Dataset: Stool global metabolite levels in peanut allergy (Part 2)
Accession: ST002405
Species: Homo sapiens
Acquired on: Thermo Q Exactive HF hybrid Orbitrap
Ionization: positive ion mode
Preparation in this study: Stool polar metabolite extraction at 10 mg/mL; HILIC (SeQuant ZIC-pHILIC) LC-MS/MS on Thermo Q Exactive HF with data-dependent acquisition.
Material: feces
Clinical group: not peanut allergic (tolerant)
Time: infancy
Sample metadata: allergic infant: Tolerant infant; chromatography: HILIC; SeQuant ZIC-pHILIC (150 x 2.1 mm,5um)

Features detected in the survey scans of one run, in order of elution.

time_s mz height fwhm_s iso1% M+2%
561 205.0981 3.8e5 11 - -
561 116.1159 3.5e5 17 - -
561 102.0555 3.3e5 12 - -
561 148.0972 2.7e5 12 - -
561 123.0409 2.3e5 24 - -
561 115.7754 2.0e5 20 - -
561 116.3678 2.0e5 21 - -
561 354.2833 1.8e5 14 - -
561 228.0336 1.7e5 7 - -
561 236.1848 1.4e5 50 - -
561 214.1265 1.4e5 12 - -
561 232.1178 1.1e5 11 - -
561 97.9921 1.0e5 12 - -
563 122.0598 4.6e5 8 - -
563 139.0183 3.1e5 13 - -
563 204.1416 3.0e5 13 - -
563 123.0406 2.7e5 45 - -
563 173.0926 2.6e5 26 - -
563 345.2226 2.6e5 24 - -
563 156.0772 1.5e5 12 - -
563 252.0964 1.4e5 19 - -
563 117.0971 1.3e5 15 - -
563 275.0743 1.2e5 5 - -
563 215.1400 1.2e5 10 - -
563 388.2134 1.1e5 13 - -
563 199.0684 9.9e4 4 - -
564 231.1329 5.1e5 11 20 -
564 198.0896 3.8e5 14 - -
564 158.0817 3.4e5 12 - -
564 224.0909 3.3e5 15 - -
564 121.0877 3.0e5 10 - -
564 305.0826 2.6e5 31 - -
564 237.1464 1.7e5 10 - -
564 163.1333 1.7e5 22 - -
564 290.1589 1.4e5 14 - -
564 169.0975 1.4e5 7 - -
564 447.2189 1.3e5 12 - -
564 173.0561 1.2e5 5 - -
564 520.1847 1.0e5 10 - -
564 200.1038 9.9e4 8 - -
565 231.1349 5.5e5 12 19 -
565 198.0881 3.8e5 17 - -
565 144.9825 3.8e5 10 - -
565 327.1566 2.7e5 17 - -
565 119.0495 2.7e5 5 - -
565 176.1276 1.7e5 10 - -
565 124.0890 1.6e5 6 - -
565 171.1492 1.5e5 10 - -
565 226.0443 1.4e5 25 - -
565 253.1307 1.3e5 19 - -
565 116.3456 1.2e5 14 - -
565 147.1131 1.2e5 12 - -
565 337.1585 9.7e4 18 - -
567 115.7742 3.2e5 17 - -
567 116.3690 2.9e5 14 - -
567 237.1488 2.4e5 8 - -
567 327.1596 2.1e5 18 - -
567 157.0976 2.1e5 17 - -
567 115.7975 1.7e5 14 - -
567 138.0525 1.6e5 6 - -
567 188.0917 1.1e5 13 - -
567 225.0736 1.1e5 7 - -
568 122.1089 4.4e5 15 - -
568 305.0858 2.9e5 27 - -
568 301.1101 1.6e5 14 - -
568 253.1282 1.6e5 10 - -
568 297.1458 1.2e5 11 - -
568 196.0607 1.1e5 8 - -
570 89.1079 2.4e5 7 - -
570 192.0873 2.3e5 13 - -
570 166.0580 2.0e5 8 - -
570 121.0879 1.8e5 7 - -
570 240.0965 1.7e5 20 - -
570 126.0918 1.3e5 15 - -
570 162.0759 1.3e5 7 - -
570 74.0608 1.1e5 8 - -
570 210.0757 1.1e5 7 - -
570 200.1021 1.0e5 12 - -
570 270.1045 9.5e4 18 - -
570 297.1425 8.8e4 8 - -
571 170.0929 3.9e5 11 - -
571 139.0183 3.1e5 8 - -
571 367.0460 1.5e5 8 - -
571 121.0651 1.4e5 17 - -
571 181.4983 1.4e5 19 - -
571 369.0436 1.2e5 8 - -
571 204.0985 8.7e4 19 - -
572 182.1247 5.9e5 6 - -
572 158.0817 3.9e5 14 - -
572 120.0658 3.5e5 14 - -
572 240.0943 2.3e5 18 - -
572 130.0867 2.3e5 8 - -
572 204.0630 2.0e5 8 - -
572 143.0817 1.6e5 7 - -
572 245.1371 1.5e5 9 - -
572 402.2447 1.3e5 11 - -
572 181.9923 1.3e5 10 - -
572 267.1187 1.3e5 11 - -
572 181.5004 1.2e5 11 - -
572 367.0494 1.2e5 8 - -
572 130.0503 1.1e5 17 - -
572 227.1272 1.1e5 11 - -
572 195.0749 1.1e5 19 - -
572 182.6653 1.1e5 15 - -
574 118.0653 2.5e5 10 - -
574 305.1328 2.5e5 17 - -
574 305.1357 2.5e5 11 - -
574 150.0589 2.2e5 7 - -
574 317.2199 2.2e5 26 - -
574 162.0763 2.0e5 15 - -
574 171.1493 1.8e5 23 - -
574 245.1397 1.4e5 10 - -
574 199.0689 1.4e5 17 - -
574 234.6492 1.3e5 7 - -
574 135.0655 1.2e5 10 - -
574 107.0493 1.2e5 15 - -
574 770.2332 1.1e5 7 - -
574 232.1190 1.0e5 13 - -
574 188.0921 9.7e4 15 - -
574 376.1956 9.3e4 7 - -
574 189.0767 8.7e4 10 - -
574 214.1182 8.3e4 16 - -
575 234.0760 3.8e5 41 9 -
575 204.0638 3.7e5 12 - -
575 218.1016 2.7e5 11 - -
575 191.1051 2.7e5 10 - -
575 611.1461 2.1e5 7 35 -
575 363.1572 1.8e5 11 25 -
575 173.0561 1.7e5 13 - -
575 174.0853 1.6e5 8 - -
575 122.1095 1.4e5 8 - -
575 262.1638 1.4e5 18 - -
575 403.2274 1.2e5 7 - -
575 169.0587 1.2e5 11 - -
575 202.0820 1.2e5 10 - -
575 227.1288 1.1e5 7 - -
575 252.1068 1.1e5 13 - -
575 267.1218 1.1e5 6 - -
575 180.1601 1.1e5 8 - -
575 327.0070 1.0e5 9 - -
575 202.2275 9.7e4 15 - -
575 393.1664 9.5e4 10 - -
575 229.0807 9.3e4 14 - -
575 272.1119 9.0e4 10 - -
575 250.0728 8.7e4 16 - -
575 113.1078 8.5e4 7 - -
575 216.0980 8.4e4 14 - -
576 166.0866 3.2e5 25 - -
576 248.1229 3.0e5 31 - -
576 118.0658 2.7e5 10 - -
576 218.1396 2.4e5 13 - -
576 349.1084 1.5e5 33 - -
576 195.0734 1.4e5 10 - -
576 363.1526 1.4e5 14 - -
576 270.1074 1.3e5 7 - -
576 90.0920 1.3e5 12 - -
576 199.0697 1.2e5 16 - -
576 393.1710 1.2e5 14 - -
576 249.1321 1.2e5 16 - -
576 206.1032 1.1e5 10 - -
576 245.1609 1.1e5 7 - -
576 347.2268 1.0e5 17 - -
576 163.1162 1.0e5 10 - -
576 289.1271 9.5e4 14 - -
576 245.1848 8.7e4 10 - -
578 222.0976 6.0e5 18 - -
578 171.1132 4.9e5 22 - -
578 153.0763 3.8e5 14 - -
578 95.0497 3.7e5 13 - -
578 207.0980 3.4e5 17 - -
578 248.1252 3.1e5 19 - -
578 274.0907 2.7e5 20 - -
578 317.2165 2.6e5 25 - -
578 218.1032 2.5e5 16 - -
578 218.1377 2.1e5 11 - -
578 170.1029 1.6e5 8 - -
578 226.0460 1.5e5 18 - -
578 234.1323 1.5e5 26 - -
578 191.1056 1.4e5 13 - -
578 143.0819 1.4e5 7 - -
578 349.1122 1.3e5 19 - -
578 289.1240 1.1e5 18 - -
578 134.0453 1.1e5 7 - -
578 322.1859 1.1e5 11 - -
578 133.1058 1.1e5 7 - -
578 194.0449 1.1e5 16 - -
578 306.1578 1.0e5 11 - -
578 338.3400 9.4e4 37 - -
578 294.1824 9.1e4 15 - -
578 229.0785 9.0e4 13 - -
578 329.0035 9.0e4 5 - -
578 318.0860 8.7e4 16 - -
578 252.0870 8.1e4 7 - -
579 257.0835 2.9e5 18 - -
579 186.0765 2.0e5 15 - -
579 231.1713 1.5e5 21 - -
579 175.0798 1.3e5 8 - -
579 249.1344 1.2e5 18 - -
579 182.1709 1.1e5 12 - -
579 130.0505 1.1e5 7 - -
579 247.1647 1.0e5 11 - -
579 314.0831 1.0e5 16 - -
579 375.2346 9.1e4 13 - -
579 260.0752 8.4e4 12 - -
581 164.0923 5.1e5 15 - -
581 137.0795 2.9e5 8 - -
581 274.0931 2.6e5 17 - -
581 247.1300 1.6e5 21 - -
581 214.0700 9.7e4 12 - -
582 317.0827 6.0e5 21 14 -
582 182.0380 3.8e5 9 - -
582 312.1302 2.1e5 18 - -
582 258.1461 1.2e5 15 - -
582 314.0860 1.0e5 18 - -
582 100.1127 8.3e4 9 - -
583 234.0780 4.9e5 34 - -
583 160.1084 2.2e5 18 - -
583 236.1138 2.1e5 17 - -
583 247.1275 1.9e5 15 - -
583 88.0765 1.5e5 13 - -
583 231.1692 1.5e5 18 - -
583 261.0994 8.6e4 13 - -
585 161.0925 3.2e5 15 - -
585 288.2041 3.0e5 22 28 -
585 88.0763 2.5e5 18 - -
585 236.1117 1.5e5 19 - -
585 258.1434 1.4e5 13 - -
585 381.1347 1.2e5 12 - -
585 381.1388 9.2e4 6 - -
585 143.0820 8.6e4 8 - -
586 222.0973 5.9e5 15 - -
586 260.1957 4.3e5 22 13 -
586 312.1270 2.8e5 20 - -
586 146.1484 2.7e5 15 - -
586 227.1037 1.4e5 21 - -
586 261.0966 1.3e5 18 - -
586 366.2406 9.7e4 18 - -
586 227.1012 9.4e4 19 - -
586 214.0720 8.2e4 15 - -
587 144.9826 5.0e5 22 - -
587 245.1143 4.0e5 22 - -
587 181.0724 1.5e5 13 - -
587 334.1875 1.3e5 11 - -
587 229.0911 8.3e4 11 - -
589 277.0907 4.2e5 16 11 -
589 288.2013 3.1e5 22 12 -
589 146.9807 2.6e5 21 - -
589 220.1188 2.4e5 46 - -
589 169.0976 1.7e5 44 - -
589 138.0554 1.5e5 15 - -
589 160.0608 1.1e5 5 - -
589 272.1354 1.1e5 10 - -
589 240.1074 1.1e5 17 - -
589 354.2867 1.0e5 19 - -
589 245.0644 8.6e4 16 - -
590 245.1120 5.3e5 13 - -
590 277.0882 4.8e5 16 - -
590 139.0182 3.7e5 36 - -
590 233.0641 3.6e5 22 - -
590 130.1594 3.0e5 8 - -
590 244.0781 2.6e5 33 - -
590 141.0664 1.7e5 30 - -
590 334.1840 1.6e5 15 - -
590 325.0507 1.5e5 14 - -
590 238.0930 1.4e5 17 - -
590 245.1336 1.2e5 11 - -
590 204.1062 1.0e5 7 - -
590 201.1225 8.5e4 14 - -
591 260.1978 4.3e5 15 14 -
591 152.1284 3.6e5 25 - -
591 220.1171 2.7e5 27 - -
591 250.1270 1.4e5 12 - -
591 130.0867 1.3e5 8 - -
591 203.0534 9.1e4 6 - -
591 361.1968 8.6e4 9 - -
591 211.0198 8.4e4 14 - -
593 146.0533 2.6e5 6 - -
593 214.0901 2.1e5 44 - -
593 234.1347 1.5e5 37 - -
593 366.2366 1.4e5 29 - -
593 133.1058 1.3e5 17 - -
593 389.2376 1.3e5 14 - -
593 351.1246 1.2e5 11 - -
593 344.0903 8.7e4 6 - -
594 233.1122 5.6e5 18 18 -
594 146.1356 3.5e5 17 - -
594 222.0982 3.4e5 17 - -
594 240.0601 2.4e5 7 - -
594 163.1332 2.2e5 43 - -
594 217.1175 1.9e5 14 - -
594 175.0585 1.8e5 6 - -
594 247.0588 1.7e5 14 - -
594 228.1086 1.6e5 10 - -
594 374.2413 1.4e5 18 - -
594 151.0965 1.4e5 14 - -
594 211.0180 1.3e5 13 - -
594 240.1088 1.2e5 13 - -
594 205.1193 1.1e5 9 - -
594 220.0812 1.0e5 11 - -
594 128.0705 8.8e4 6 - -
594 261.0568 8.4e4 11 - -
596 87.0447 5.3e5 9 - -
596 146.5387 4.4e5 10 - -
596 146.0986 3.1e5 9 - -
596 166.0866 2.7e5 20 - -
596 250.1295 2.2e5 10 - -
596 171.1494 1.9e5 37 - -
596 146.5056 1.6e5 16 - -
596 374.2380 1.6e5 33 - -
596 333.1904 1.5e5 14 - -
596 205.1181 1.2e5 15 - -
596 202.2282 1.0e5 7 - -
596 272.1324 9.6e4 21 - -
596 145.8268 8.6e4 10 - -
597 150.0763 3.9e5 27 - -
597 144.9827 2.8e5 7 - -
597 259.0936 2.5e5 13 - -
597 145.7314 2.3e5 16 - -
597 147.0882 2.2e5 14 - -
597 247.0564 1.7e5 11 - -
597 159.1128 1.7e5 13 - -
597 347.2277 1.6e5 19 - -
597 148.0096 1.2e5 15 - -
597 228.1066 1.2e5 19 - -
597 351.1273 1.1e5 17 - -
597 210.0976 1.1e5 8 - -
598 145.6986 5.6e5 14 - -
598 233.0622 2.5e5 26 - -
598 217.1192 1.7e5 15 - -
598 333.1933 1.7e5 14 - -
598 128.0711 1.4e5 14 - -
598 149.1251 1.3e5 14 - -
598 128.9537 1.3e5 11 - -
598 167.0524 1.1e5 11 - -
598 145.8749 1.0e5 14 - -
600 141.0658 4.9e5 7 - -
600 162.0764 4.3e5 17 - -
600 139.0184 4.0e5 27 - -
600 146.1377 3.2e5 15 - -
600 144.1021 2.7e5 15 - -
600 146.5372 2.6e5 20 - -
600 240.0627 2.5e5 14 - -
600 138.0554 2.4e5 8 - -
600 145.6999 2.3e5 21 - -
600 123.0408 2.0e5 14 - -
600 146.9804 1.4e5 9 - -
600 97.9920 1.1e5 15 - -
600 389.2409 1.1e5 8 - -
600 204.0089 9.5e4 5 - -
600 279.1006 9.3e4 16 - -
600 220.0825 9.0e4 10 - -
601 259.0912 3.2e5 14 - -
601 224.1120 2.0e5 23 - -
601 264.1454 1.7e5 16 - -
601 307.0986 1.6e5 11 - -
601 347.2302 1.5e5 14 - -
601 74.0244 1.3e5 10 - -
601 145.5683 1.2e5 16 - -
601 146.6701 1.1e5 16 - -
601 364.2217 9.0e4 24 - -
601 146.4094 8.1e4 13 - -
602 172.0674 4.9e5 12 - -
602 274.1859 3.2e5 18 - -
602 70.0659 2.2e5 10 - -
602 147.1529 2.1e5 19 - -
602 112.0760 1.6e5 8 - -
602 176.1052 1.6e5 10 - -
602 248.1127 8.9e4 18 - -
604 274.1884 4.1e5 13 - -
604 264.1428 2.3e5 11 - -
604 236.1826 1.8e5 14 - -
604 262.1296 1.7e5 12 - -
604 143.0817 1.4e5 7 - -
604 89.0351 1.2e5 9 - -
604 136.0759 1.2e5 9 - -
604 327.0081 9.3e4 9 - -
605 146.0875 5.1e5 17 - -
605 150.0587 3.4e5 14 - -
605 246.1094 2.8e5 16 - -
605 147.0220 2.6e5 11 - -
605 104.0899 2.5e5 8 - -
605 262.1272 1.8e5 11 - -
605 104.0513 1.5e5 7 - -
605 241.1235 1.4e5 6 - -
605 234.1073 1.4e5 26 - -
605 532.1855 1.2e5 37 - -
605 102.0556 1.1e5 13 - -
605 344.1533 9.3e4 11 - -
605 132.0659 9.2e4 18 - -
605 206.0902 8.5e4 16 - -
607 192.0873 3.8e5 14 - -
607 275.1224 3.7e5 14 - -
607 175.0667 1.7e5 11 - -
607 291.0850 1.4e5 13 - -
607 214.0832 1.4e5 10 - -
607 208.0641 1.1e5 11 - -
607 158.0928 9.8e4 7 - -
607 235.0759 9.5e4 9 - -
607 235.0738 8.9e4 12 - -
607 194.1028 8.4e4 9 - -
